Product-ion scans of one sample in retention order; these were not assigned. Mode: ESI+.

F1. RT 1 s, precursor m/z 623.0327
125.9884:4 287.9468:5 289.9456:7 291.9407:5 309.9575:4 311.9489:4 331.9538:12 333.9544:4 349.9654:4 351.9595:10 352.9402:4 353.9550:5 373.9647:4 393.9700:23 395.9635:4 413.9755:17 415.9701:14 416.9529:4 455.9876:20 457.9838:7 475.9935:27 477.9055:4 477.9890:39 478.9842:4 540.0059:100 541.0109:12 558.0165:32 623.0330:81

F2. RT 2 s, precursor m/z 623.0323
204.9719:4 269.9319:4 287.9515:4 289.9392:6 290.9253:4 291.9379:4 311.9489:3 329.9614:4 331.9532:11 333.9514:5 351.9562:9 353.9543:5 373.9649:6 391.9752:4 393.9693:24 395.9680:5 413.9751:17 415.9742:13 455.9874:21 457.9855:6 475.9937:22 477.9904:39 478.9902:5 540.0063:100 541.0136:11 558.0189:31 559.0208:5 623.0310:89

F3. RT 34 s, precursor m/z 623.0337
269.9387:5 274.9354:4 287.9482:4 289.9436:7 290.9291:5 291.9368:4 311.9485:5 329.9584:6 331.9527:10 333.9497:4 349.9663:4 351.9597:8 353.9566:5 354.9407:4 373.9665:4 393.9711:23 395.9617:4 413.9775:13 415.9689:14 455.9859:17 457.9857:8 475.9923:25 477.9887:39 478.9826:6 540.0055:100 541.0097:14 558.0161:35 623.0304:87

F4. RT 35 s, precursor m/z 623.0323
204.9735:4 269.9371:5 287.9465:7 289.9404:7 290.9241:4 291.9406:4 309.9486:4 311.9481:5 329.9587:5 331.9551:14 349.9643:4 351.9614:12 353.9539:6 373.9635:6 393.9714:26 395.9707:6 411.9789:4 413.9758:14 415.9727:15 455.9871:19 457.9857:7 475.9943:29 477.9880:41 478.9887:5 540.0063:100 541.0089:10 558.0174:34 623.0323:85

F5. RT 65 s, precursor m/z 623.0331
125.9895:4 247.9344:4 269.9389:4 287.9469:6 289.9440:7 290.9325:3 291.9370:5 329.9583:5 331.9520:13 351.9579:13 352.9420:4 353.9517:5 373.9633:5 393.9677:27 395.9652:4 413.9778:18 415.9709:17 455.9872:23 457.9811:7 475.9948:25 476.9962:4 477.9880:40 478.9896:5 540.0067:100 541.0129:13 558.0164:36 559.0193:4 623.0335:96

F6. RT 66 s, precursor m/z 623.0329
125.9901:4 269.9403:4 287.9448:5 289.9424:8 290.9315:6 311.9478:4 331.9525:14 349.9607:4 351.9585:10 353.9504:5 373.9633:4 391.9770:4 393.9691:23 395.9631:5 411.9810:4 413.9774:17 415.9712:13 416.9645:4 455.9879:21 457.9813:8 475.9938:25 477.9888:39 478.9922:5 540.0076:100 541.0093:10 558.0163:31 559.0217:5 623.0344:92

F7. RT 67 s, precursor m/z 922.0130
301.1020:1 622.0172:1 677.9829:2 789.9857:3 790.0411:1 791.0046:1 922.0142:100

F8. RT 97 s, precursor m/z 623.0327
125.9902:4 204.9740:4 269.9336:4 287.9463:5 289.9384:7 291.9377:4 311.9460:4 329.9558:4 331.9525:14 333.9519:4 351.9590:8 353.9501:5 373.9667:4 391.9753:4 393.9703:22 395.9690:5 413.9776:13 415.9734:14 455.9867:20 457.9832:8 475.9928:23 477.9904:40 478.9899:5 540.0055:100 541.0074:10 558.0170:32 559.0195:5 623.0352:89

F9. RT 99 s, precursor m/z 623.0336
125.9890:5 248.9815:4 269.9382:4 287.9480:4 289.9436:7 290.9261:4 309.9472:4 311.9507:5 329.9565:4 331.9534:11 333.9499:5 351.9611:10 353.9551:6 373.9652:6 393.9700:24 395.9653:4 413.9765:13 415.9759:14 416.9568:4 455.9896:16 457.9852:5 475.9937:23 477.9896:42 540.0065:100 541.0092:13 558.0154:31 559.0209:4 623.0309:80

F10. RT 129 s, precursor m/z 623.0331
269.9392:5 287.9496:5 289.9472:6 290.9243:4 311.9438:4 329.9526:4 331.9553:13 351.9622:9 352.9406:4 353.9572:5 373.9651:5 393.9666:23 413.9775:12 415.9702:16 455.9889:20 457.9823:8 475.9931:23 477.9887:42 478.9876:4 540.0068:100 541.0092:13 558.0170:37 623.0320:97

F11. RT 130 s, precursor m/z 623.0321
125.9910:6 245.9367:4 274.9300:4 287.9479:5 289.9434:8 290.9290:5 291.9364:5 329.9556:6 331.9509:11 333.9504:4 349.9616:4 351.9559:9 353.9569:6 373.9650:5 393.9695:25 413.9775:15 415.9716:15 416.9583:4 455.9867:21 457.9868:7 475.9941:23 477.9909:38 478.9822:5 540.0078:100 541.0070:14 558.0194:35 559.0227:4 623.0334:93

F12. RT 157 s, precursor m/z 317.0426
105.0067:5 105.0273:7 138.0926:5 195.0020:6 217.0677:6 223.1244:9 227.1160:17 229.0141:5 239.0831:5 247.0582:5 251.1184:10 255.0752:14 255.1111:100 256.1207:22 297.1172:12 315.1382:19

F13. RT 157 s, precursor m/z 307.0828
96.0433:8 159.0999:8 167.9897:8 185.1037:18 186.1159:12 199.0779:12 199.1219:25 200.1190:12 204.0356:11 211.1212:13 213.1020:13 214.1118:27 215.1169:11 227.0588:9 227.1200:100 228.1202:21 229.1236:14 245.1040:12 245.1318:11 246.1342:11 255.1169:13 259.1109:10 259.1429:30 273.1211:52 274.1322:14 287.1389:85 288.1360:20 305.1407:20

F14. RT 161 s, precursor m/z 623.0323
125.9894:7 269.9371:7 289.9440:6 290.9250:5 311.9482:5 329.9576:4 331.9523:15 349.9632:4 351.9533:9 352.9380:4 353.9480:5 373.9623:5 393.9714:28 395.9603:5 411.9779:4 413.9777:17 415.9732:16 455.9865:24 457.9811:7 475.9932:26 477.9892:47 478.9876:7 493.9998:4 540.0056:100 541.0116:12 558.0184:35 559.0147:4 623.0316:98

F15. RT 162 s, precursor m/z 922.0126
222.9072:1 227.0367:1 279.0848:1 301.0747:16 301.1362:2 302.0823:3 303.0730:3 677.9875:2 789.9951:3 922.0141:100

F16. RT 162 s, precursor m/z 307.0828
124.0866:6 172.1043:9 184.0933:5 185.1021:10 186.1117:12 187.1187:5 198.1119:9 199.1227:13 214.1069:15 215.1108:5 227.1185:79 228.1171:11 241.1053:6 245.1244:9 255.1099:24 259.1410:26 260.1359:10 273.0626:8 273.1187:33 274.1028:10 274.1306:5 275.1263:5 287.0742:8 287.1392:100 288.1354:23 289.1406:7 305.1107:9 305.1489:30

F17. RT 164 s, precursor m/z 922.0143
301.0703:8 302.0595:1 565.9656:2 714.0446:1 790.9974:1 922.0175:100

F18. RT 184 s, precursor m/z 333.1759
116.9913:4 186.1081:8 189.1348:4 193.0060:4 199.1274:4 211.1316:4 214.1107:6 215.1113:5 227.0713:4 227.1156:20 228.1236:8 239.1120:5 240.0862:6 241.0892:4 245.1253:12 246.1591:4 273.1227:100 274.1293:19 275.1211:5 285.1119:6 291.0732:4 291.1342:25 292.1461:4 317.1879:4 330.1729:4 331.1845:5

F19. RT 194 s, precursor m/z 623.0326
125.9895:4 204.9756:4 269.9379:5 274.9300:4 287.9481:5 288.9320:4 289.9429:12 290.9231:5 291.9368:6 329.9588:5 331.9515:11 351.9580:11 353.9555:4 373.9651:6 393.9697:23 395.9659:4 413.9779:15 415.9706:16 455.9852:21 457.9789:4 475.9919:21 477.9881:44 478.9936:6 540.0065:100 541.0083:11 558.0175:33 559.0165:4 623.0320:89

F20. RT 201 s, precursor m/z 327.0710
133.1008:6 136.0724:45 152.0601:14 153.0692:13 163.1123:5 164.0700:100 165.0730:7 178.9765:5 182.0797:13 195.0476:5 196.1002:6 204.1521:5 211.0761:5 215.0117:6 223.1563:5 228.0907:11 229.0753:6 229.1052:5 233.0364:26 251.0198:7 251.0436:12 253.1638:6 269.1222:12 273.9695:5 297.1197:7 302.0798:5 309.0388:6 327.0748:22

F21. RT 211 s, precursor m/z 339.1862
121.0613:8 134.0870:6 136.0765:31 149.1368:6 153.0053:7 162.0490:7 164.0361:7 164.0684:100 165.0592:9 165.0732:12 182.0778:6 183.0938:9 203.1162:5 229.0350:5 235.0639:7 277.0990:8 283.1263:5 297.0622:5 301.1150:6 324.1134:6

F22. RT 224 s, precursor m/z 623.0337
125.9894:5 269.9331:5 274.9333:4 287.9459:5 289.9466:7 290.9265:7 291.9378:5 329.9523:5 331.9533:12 351.9603:10 353.9565:5 371.9739:4 373.9648:6 393.9694:25 395.9685:5 413.9773:15 415.9724:16 455.9861:21 457.9778:6 475.9937:24 477.9904:42 478.9875:5 539.9080:6 540.0069:100 541.0113:10 558.0159:37 559.0168:5 623.0308:94

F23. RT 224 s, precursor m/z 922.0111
126.0219:1 167.0947:1 205.0804:1 289.1487:1 301.1122:1 352.1490:1 411.2161:2 462.2853:2 554.2407:2 555.2358:2 565.9475:3 565.9913:1 677.9669:2 789.9629:2 790.0101:4 790.9971:2 922.0093:100

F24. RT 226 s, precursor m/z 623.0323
125.9909:4 247.9320:3 269.9366:4 287.9455:4 289.9434:6 290.9280:5 291.9363:4 311.9475:4 331.9541:13 333.9516:5 351.9624:6 352.9430:3 353.9578:5 371.9728:3 393.9717:22 413.9786:14 415.9763:14 455.9890:22 457.9833:7 475.9948:25 477.8898:3 477.9900:39 478.9883:6 540.0057:100 541.0098:13 558.0154:28 559.0231:4 623.0310:93

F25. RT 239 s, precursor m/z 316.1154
130.0741:5 131.0846:4 145.0996:100 146.1023:9 147.1130:7 159.1192:5 169.1024:8 171.1125:4 181.0981:8 182.1044:5 183.1149:10 185.1315:6 187.1122:6 195.1162:26 196.1226:9 209.1328:13 211.1470:6 221.1297:6 236.1558:18 237.1616:14 251.1799:18 254.1663:17 255.1719:5 269.1927:13 282.1273:6 282.1586:17 283.1635:5 297.1860:12

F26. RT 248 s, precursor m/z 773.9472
126.0180:6 159.1159:3 208.0650:3 337.2516:5 338.2573:3 355.2635:9 462.1942:3 462.2665:32 463.2642:9 464.2600:4 480.1687:3 480.2759:100 481.1960:3 481.2786:27 482.2149:3 482.2821:6 498.2901:32 499.2888:7 500.2627:3 516.2885:8

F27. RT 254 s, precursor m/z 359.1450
103.0470:3 122.0365:12 131.0393:4 137.0578:100 138.0580:12 139.0621:4 151.0739:4 163.0722:5 199.0696:5 203.0886:3 229.0883:3 231.0818:5 240.0950:3 241.0972:6 248.0793:3 253.0805:3 255.1054:8 263.0604:3 263.1053:9 271.1075:5 276.0722:4 283.1106:4 291.0844:3 298.0880:20 299.0895:6 326.0773:20 327.0768:7 344.0878:16

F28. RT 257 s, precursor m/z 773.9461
126.0213:2 319.2423:3 337.2505:20 338.2539:5 462.1548:4 462.2664:100 463.2727:32 464.2676:9 480.2769:48 481.2807:15 482.2830:5 498.2867:27 499.2899:8 500.2891:3 516.2958:10 517.3037:4 538.2737:4

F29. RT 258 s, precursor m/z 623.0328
204.9747:3 269.9377:4 287.9455:5 289.9462:7 290.9285:5 291.9330:3 331.9525:10 333.9509:4 351.9586:9 352.9460:4 353.9568:5 373.9641:5 393.9702:22 395.9634:4 413.9769:14 415.9720:14 455.9891:21 457.9810:7 475.9930:24 477.9900:39 478.9784:5 540.0062:100 541.0092:13 558.0176:33 559.0191:6 623.0316:97

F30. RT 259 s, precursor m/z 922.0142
148.0043:2 201.1586:2 275.0991:2 299.2401:2 301.1412:2 335.2430:4 337.2226:2 337.2515:3 338.2347:2 353.2453:4 357.2347:2 460.2226:3 460.2605:2 461.2548:2 462.2646:9 464.2560:3 464.2799:4 465.2865:2 478.2699:12 479.2783:3 480.2753:3 496.2727:5 497.2735:2 518.2338:3 519.2590:2 534.2139:2 677.9855:2 922.0146:100

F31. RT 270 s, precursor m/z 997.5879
339.2664:2 464.2814:100 465.2848:26 466.2822:5 482.2913:16 483.2944:4 500.3021:3

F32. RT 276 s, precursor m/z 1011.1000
464.2819:100 465.2838:30 466.2823:8 482.2042:3 482.2935:39 483.2993:12 484.2969:4 486.2705:2 500.3002:14 501.3124:4 504.2709:8 505.2823:3 522.2852:73 523.2882:22 524.2876:7 999.5927:8 1000.6061:5

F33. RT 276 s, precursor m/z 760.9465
148.0040:3 339.2708:3 340.2677:2 464.2801:100 465.2845:30 466.2818:9 467.2817:3 482.2936:14 483.2947:5 486.2627:26 487.2666:7 500.3056:3 504.2753:29 505.2792:8 506.2594:2 522.1810:3 522.2858:67 523.2880:17 524.2848:7

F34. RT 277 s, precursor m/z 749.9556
201.1627:2 339.2648:4 464.2810:100 465.2856:29 466.2823:8 482.2938:12 483.2985:4 500.3036:2

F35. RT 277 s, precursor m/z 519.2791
126.0184:8 147.1147:4 148.0027:57 149.1307:5 161.1330:8 163.1467:3 175.1464:8 189.1628:5 201.1616:16 208.0603:9 215.1793:9 288.1251:6 302.1457:3 314.1408:3 321.2573:6 339.2700:18 340.2746:5 361.2473:4 382.2001:3 464.2811:82 465.2855:26 466.2809:9 486.2633:100 487.2668:10 502.2279:38 503.2323:12 504.2767:21 505.2690:3

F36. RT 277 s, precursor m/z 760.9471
148.0030:4 339.2709:3 464.2815:100 465.2862:29 466.2833:10 482.2918:11 483.2995:4 486.2619:22 487.2668:6 488.2530:2 500.2989:3 504.2742:25 505.2796:8 506.2873:2 522.2870:57 523.2888:16 524.2819:5

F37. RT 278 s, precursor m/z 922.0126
126.0203:1 208.0674:1 287.2017:1 288.1263:1 328.1568:1 339.2672:1 345.1249:1 354.1356:1 365.2827:1 383.3358:1 384.2862:1 464.1769:1 464.2786:25 465.2844:8 466.2768:3 482.2878:3 483.2628:2 483.3005:2 486.2808:1 504.1886:1 504.2769:1 505.2926:1 522.2821:3 523.2866:1 677.9810:1 789.9420:1 789.9932:3 922.0162:100

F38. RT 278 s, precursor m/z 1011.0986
464.2813:100 465.2856:30 466.2795:8 482.2930:42 483.2960:12 484.2928:4 486.2643:3 500.3005:14 501.3108:6 502.2971:2 504.2722:8 505.2748:2 522.2855:83 523.2917:22 524.2859:10 525.2830:2 999.6015:8 1000.6060:4

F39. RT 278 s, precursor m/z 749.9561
201.1632:2 339.2661:4 464.2812:100 465.2848:30 466.2830:10 482.2921:13 483.2956:5 500.3077:2

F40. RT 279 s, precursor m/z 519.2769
126.0203:10 147.1126:4 148.0021:58 149.1312:3 161.1313:5 163.1471:4 175.1461:10 177.1285:3 189.1603:5 201.1618:15 208.0628:11 215.1774:9 288.1223:4 302.1447:4 316.1515:4 321.2556:9 339.2669:15 340.2669:6 354.1758:3 361.2470:4 464.2821:78 465.2827:22 466.2917:10 486.2625:100 487.2656:7 502.2313:43 503.2333:10 504.2708:19

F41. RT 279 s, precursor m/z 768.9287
126.0215:3 201.1653:3 208.0603:4 215.1643:2 215.1873:2 288.1236:2 321.2520:2 339.2692:4 464.2814:100 465.2843:27 466.2868:9 482.2944:9 486.2656:8 502.2352:8 504.2758:9 522.2831:27 523.2870:6 544.2602:2

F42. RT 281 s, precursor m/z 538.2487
123.0781:1 135.0040:1 145.0950:1 148.0041:1 168.0529:1 195.1145:1 223.0819:1 239.1936:1 243.1414:2 253.2066:1 329.2799:1 345.2769:1 355.0633:1 389.1651:2 421.2708:1 502.1816:3 502.2321:10 505.2168:1 512.1880:1 518.2043:2 520.1348:1 520.2351:24 521.0034:1 521.1797:1 521.2311:5 522.1997:2 522.2492:3 538.2527:100

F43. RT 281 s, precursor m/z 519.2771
126.0204:7 148.0020:61 149.1297:5 161.1289:8 175.1471:7 189.1617:4 199.0200:9 201.1617:15 208.0630:11 215.1762:11 288.1199:4 302.1361:3 321.2570:5 328.1549:4 339.2640:12 340.2668:5 359.2203:11 360.2254:6 361.2493:4 464.2818:87 465.2819:27 466.2855:11 486.2646:100 487.2634:8 502.2283:31 503.2278:11 504.2776:25 517.2441:3

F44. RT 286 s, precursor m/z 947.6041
126.0207:3 201.1656:3 208.0598:3 215.1773:2 288.1257:2 339.2635:5 355.2587:3 430.2943:9 431.2968:4 448.2663:3 448.3034:4 464.2828:100 465.2830:30 466.2858:12 467.2694:2 482.2866:7 483.2957:3 622.0233:4

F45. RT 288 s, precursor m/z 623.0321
269.9366:5 287.9449:4 289.9415:5 290.9268:6 329.9555:4 331.9524:11 333.9441:4 351.9611:10 352.9435:4 353.9535:6 373.9676:4 393.9692:22 395.9631:4 413.9786:14 415.9705:12 444.3641:23 445.3672:9 455.9854:15 457.9795:6 475.9903:22 477.9903:42 478.9927:5 540.0070:100 541.0135:13 558.0144:39 559.0137:5 620.4025:7 623.0323:92

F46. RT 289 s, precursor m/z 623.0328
125.9913:4 245.9370:4 269.9384:4 289.9460:8 291.9414:5 309.9537:4 331.9540:12 333.9454:4 351.9585:8 353.9619:5 373.9624:5 393.9669:21 395.9682:5 397.3065:4 413.9739:15 415.9709:16 444.3643:9 455.9889:19 457.9813:7 475.9910:26 477.9883:38 478.9891:6 540.0067:100 541.0049:12 558.0203:31 559.0205:5 620.3920:4 623.0300:75

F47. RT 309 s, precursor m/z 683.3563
199.0207:6 201.1679:3 203.1812:3 217.0397:4 217.1550:3 255.2176:3 271.2021:3 285.1866:3 317.2083:3 348.2259:5 351.1575:4 351.2772:4 352.2208:4 353.1730:100 353.2699:4 353.3134:3 354.1661:13 355.1335:3 355.1836:7 357.2033:7 371.1805:80 372.1804:17 373.1900:4 411.2754:3 451.2785:3 493.2913:3 587.3297:3 622.0419:4

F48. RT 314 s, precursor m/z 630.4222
141.0172:26 149.1317:6 159.1116:8 161.1333:7 163.1461:11 175.1474:9 187.1467:6 201.1630:16 203.1759:6 215.1794:10 229.1904:12 243.2159:8 255.2073:15 273.2148:9 355.3395:10 365.3147:30 366.3273:10 381.3143:11 383.3278:100 384.3319:27 399.3254:10 401.3371:16 402.3322:9 455.3075:9 457.3283:27 458.3404:7 459.3450:11 559.3682:7

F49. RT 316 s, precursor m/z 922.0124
98.0912:3 102.0582:3 142.0180:2 217.0322:2 226.1354:2 272.1342:2 301.1533:3 392.2523:3 398.3051:2 427.3270:3 544.2631:3 547.2507:3 561.2852:3 565.9809:4 577.3132:3 607.2185:3 607.2621:3 631.3635:2 635.3638:4 668.3016:3 789.9219:2 790.0225:3 922.0156:100

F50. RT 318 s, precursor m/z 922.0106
184.0752:3 269.2039:3 373.1807:3 379.3014:3 381.3144:13 382.3238:3 397.3021:12 398.3185:4 399.3195:18 400.3304:3 413.2800:3 415.3223:10 417.2814:5 417.3302:18 418.3384:3 473.3318:3 528.2665:10 529.2695:5 531.2775:4 533.2773:3 535.3028:4 538.2587:4 591.3430:7 592.3380:3 593.3126:3 614.3311:3 633.3376:3 922.0184:100

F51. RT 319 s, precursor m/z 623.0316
245.9356:4 269.9368:5 287.9511:4 289.9433:9 290.9247:4 309.9563:4 329.9577:5 331.9473:9 333.9477:4 351.9572:7 352.9475:5 353.9568:6 354.9406:3 373.9633:5 391.9725:5 393.9694:27 413.9767:13 415.9725:13 455.9874:22 457.9828:8 475.9919:25 477.9875:46 478.9884:5 540.0049:100 541.0058:12 558.0178:34 559.0163:7 623.0322:99

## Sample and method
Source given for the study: animalia
MS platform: maXis
Preparation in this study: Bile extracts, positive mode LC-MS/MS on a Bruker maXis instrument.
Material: bile
Method: positive mode LC-MS/MS, maXis
Data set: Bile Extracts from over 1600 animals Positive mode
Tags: Bile Acids, Animals, Bile Salts
